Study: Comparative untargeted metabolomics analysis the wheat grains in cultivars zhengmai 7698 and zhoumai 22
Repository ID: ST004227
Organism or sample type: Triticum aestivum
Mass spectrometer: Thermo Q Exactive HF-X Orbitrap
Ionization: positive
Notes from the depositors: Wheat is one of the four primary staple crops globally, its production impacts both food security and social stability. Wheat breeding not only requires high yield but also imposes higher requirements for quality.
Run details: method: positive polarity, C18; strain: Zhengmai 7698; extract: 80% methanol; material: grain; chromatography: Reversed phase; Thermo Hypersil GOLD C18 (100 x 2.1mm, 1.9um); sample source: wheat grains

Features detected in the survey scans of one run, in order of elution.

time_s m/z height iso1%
543 623.2708 6.6e6 -
543 242.2478 1.9e7 -
543 517.3707 7.7e6 29
543 747.4914 6.1e6 -
543 254.2348 5.8e6 -
543 371.1624 3.4e6 -
544 703.3870 1.3e7 39
544 467.2973 1.0e7 33
544 253.2138 4.3e6 -
544 306.2789 2.2e7 23
545 393.2726 4.3e6 -
546 553.2507 1.4e7 28
546 339.1574 1.4e7 21
546 528.3057 1.1e7 31
546 506.3245 7.2e6 27
546 297.2398 4.6e6 -
546 531.2694 1.8e7 23
546 611.3909 8.4e6 41
546 341.2660 5.4e6 -
546 349.2710 4.7e6 -
547 399.3618 1.2e7 38
547 158.9640 8.9e6 -
547 1195.8344 4.7e6 -
547 1197.3439 4.1e6 -
547 822.5375 3.5e6 -
547 476.2743 1.8e7 26
547 603.3344 1.1e7 33
547 866.5208 1.0e7 53
547 163.0130 9.0e6 -
547 313.2733 8.8e6 21
547 820.5238 8.3e6 -
547 454.2923 7.8e6 25
547 403.3567 6.5e6 -
547 498.2564 4.2e6 -
547 133.0025 4.2e6 -
547 782.4998 4.0e6 -
547 794.0608 3.7e6 -
547 1008.5126 3.5e6 -
548 451.3541 1.0e7 29
548 940.5258 9.4e6 54
548 746.4803 8.8e6 -
548 804.6386 5.8e6 47
548 803.0515 5.3e6 58
548 934.5082 5.0e6 -
548 445.2323 3.5e6 -
548 1002.4946 3.3e6 46
548 421.3435 2.0e7 31
548 805.0519 1.5e7 70
548 1196.3365 6.4e6 88
548 362.9260 5.3e6 -
548 333.2397 4.9e6 -
548 317.2064 3.5e6 -
549 295.2242 1.0e7 14
549 802.0436 4.9e6 -
550 437.2871 5.7e6 -
550 441.3362 5.2e6 -
550 429.3725 4.0e6 -
550 745.4771 1.7e7 -
550 515.3187 9.2e6 23
550 793.5585 5.0e6 -
550 821.5280 4.2e6 -
551 1197.8448 3.5e6 -
551 104.1073 2.1e7 -
551 1064.2172 7.5e6 132
551 740.2665 7.4e6 40
551 461.2036 7.1e6 -
551 704.4212 5.1e6 -
551 671.9349 4.6e6 -
551 543.3634 4.2e6 -
551 564.3035 3.8e6 -
551 766.5353 3.7e6 -
552 502.3287 2.5e7 28
552 678.2962 2.3e7 36
552 558.2952 2.2e7 27
552 626.2733 1.7e7 -
552 746.2834 1.4e7 37
552 1391.8711 7.5e6 95
552 288.6520 7.4e6 -
552 277.2154 6.5e6 -
552 930.0932 5.1e6 98
552 600.2801 4.8e6 -
552 599.4278 4.8e6 -
552 1098.2106 3.7e6 85
552 287.6330 3.7e6 -
552 520.1248 3.4e6 -
553 1129.6405 2.4e7 61
553 801.9871 2.4e7 71
553 673.4358 1.7e7 73
553 798.9791 1.0e7 103
553 271.6581 9.6e6 36
553 835.9807 8.9e6 83
553 1197.6285 8.8e6 54
553 619.4390 6.4e6 -
553 967.0955 6.1e6 99
553 869.9752 5.8e6 70
553 542.8202 5.2e6 -
553 1324.3866 5.1e6 62
553 299.1980 4.8e6 -
553 1193.2700 4.7e6 97
553 832.9725 4.0e6 123
553 1280.9225 3.7e6 -
553 144.6524 3.6e6 -
553 550.3038 2.5e7 63
553 104.1073 2.3e7 -
553 670.4274 1.7e7 86
553 933.1014 1.5e7 112
553 531.3243 9.2e6 51
553 1062.1555 7.4e6 -
553 1099.2158 5.2e6 -
553 319.1944 4.2e6 -
553 1095.6458 4.0e6 85
553 662.4408 3.9e6 70
553 694.2612 3.9e6 -
553 904.4698 3.7e6 -
553 144.7640 3.5e6 -
554 371.1011 6.6e6 -
554 588.3141 5.0e6 -
554 411.7870 4.1e6 -
554 303.2653 1.1e7 -
554 782.6358 8.1e6 -
554 814.2706 7.6e6 -
554 627.2774 5.8e6 -
554 301.9724 4.1e6 -
555 558.9028 1.3e7 65
555 387.2504 5.5e6 -
555 704.9226 4.0e6 -
555 703.3867 2.5e7 38
555 351.2501 7.8e6 -
555 641.2667 7.3e6 -
555 469.3285 6.2e6 -
555 302.3177 5.8e6 -
555 520.2794 5.8e6 -
556 302.2066 2.2e7 -
556 619.2849 1.5e7 34
556 443.3343 1.4e7 -
556 302.2999 1.0e7 -
556 681.4184 5.1e6 -
556 311.2564 4.7e6 -
556 663.4653 4.4e6 -
557 300.9619 3.6e6 -
557 142.1226 2.5e7 -
557 119.0857 1.9e7 -
557 128.1070 1.6e7 15
557 280.2978 1.4e7 -
557 302.3144 1.0e7 -
557 302.1834 9.9e6 -
557 558.4366 9.2e6 54
557 303.2215 8.5e6 -
557 380.2646 7.3e6 -
557 281.2845 5.9e6 -
557 280.3239 4.3e6 -
557 738.5445 4.0e6 -
558 280.2485 2.4e7 -
558 303.2319 1.4e7 -
558 882.2575 4.3e6 -
558 263.2679 3.3e6 -
558 627.4944 9.8e6 -
558 303.6512 7.3e6 -
558 300.8479 6.6e6 -
558 196.2060 3.8e6 -
558 243.1106 3.7e6 -
559 550.3894 1.6e7 -
559 644.4750 1.6e7 -
559 302.3350 1.1e7 -
559 531.3863 8.8e6 -
559 380.1877 7.7e6 -
559 802.5466 7.0e6 -
559 225.2044 6.7e6 -
559 443.3506 5.6e6 -
559 303.1530 5.3e6 -
559 282.2796 3.6e6 -
559 487.3603 1.1e7 -
559 397.3097 8.5e6 -
559 922.7285 5.4e6 -
559 419.2898 5.0e6 -
559 302.2010 2.6e7 19
559 302.2941 1.9e7 -
559 263.2300 1.9e7 -
559 302.3062 1.5e7 -
559 575.4124 8.9e6 -
559 280.3077 8.7e6 -
559 690.5192 7.3e6 -
559 351.2207 6.4e6 -
559 300.9647 6.1e6 -
559 566.2437 4.8e6 -
559 629.3504 4.7e6 -
559 263.2007 3.5e6 -
560 109.1014 2.6e7 -
560 302.3422 2.4e7 23
560 433.2322 8.2e6 -
560 550.8914 7.6e6 -
560 286.2711 6.7e6 -
560 301.9693 6.5e6 -
560 164.1515 5.7e6 -
560 319.2226 5.0e6 -
560 205.1955 5.0e6 -
560 532.3901 3.7e6 -
560 498.2566 2.3e7 22
560 193.1589 1.8e7 -
560 105.0702 1.5e7 -
